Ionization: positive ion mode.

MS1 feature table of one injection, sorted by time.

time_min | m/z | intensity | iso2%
17.66 | 489.385 | 2.8e1 | -
17.66 | 542.573 | 2.8e1 | -
17.66 | 469.924 | 2.1e1 | -
17.66 | 503.417 | 2.0e1 | -
17.66 | 281.939 | 1.4e1 | -
17.67 | 698.653 | 4.9e1 | -
17.67 | 534.500 | 3.9e1 | -
17.67 | 583.605 | 2.8e1 | -
17.67 | 528.433 | 2.5e1 | -
17.67 | 536.519 | 5.4e1 | -
17.67 | 598.614 | 3.5e1 | -
17.67 | 716.699 | 3.4e1 | -
17.67 | 547.492 | 2.9e1 | -
17.67 | 509.484 | 2.9e1 | -
17.67 | 923.724 | 2.5e1 | -
17.67 | 541.558 | 1.8e1 | -
17.67 | 391.288 | 1.5e1 | -
17.67 | 527.424 | 1.4e1 | -
17.68 | 718.693 | 5.3e1 | -
17.68 | 749.709 | 2.4e1 | -
17.68 | 708.506 | 2.4e1 | -
17.68 | 495.465 | 2.2e1 | -
17.68 | 691.501 | 1.4e1 | -
17.69 | 401.288 | 3.8e1 | -
17.69 | 129.989 | 3.6e1 | -
17.69 | 570.592 | 2.8e1 | -
17.69 | 755.645 | 2.1e1 | -
17.69 | 341.269 | 2.0e1 | -
17.69 | 544.471 | 1.8e1 | -
17.69 | 527.530 | 1.7e1 | -
17.70 | 561.510 | 5.4e1 | -
17.70 | 628.565 | 4.8e1 | -
17.70 | 714.675 | 3.9e1 | -
17.70 | 313.241 | 3.0e1 | -
17.70 | 496.471 | 2.7e1 | -
17.71 | 921.728 | 5.2e1 | -
17.71 | 684.622 | 4.7e1 | -
17.71 | 712.644 | 4.0e1 | -
17.71 | 724.680 | 3.4e1 | -
17.71 | 572.512 | 3.0e1 | -
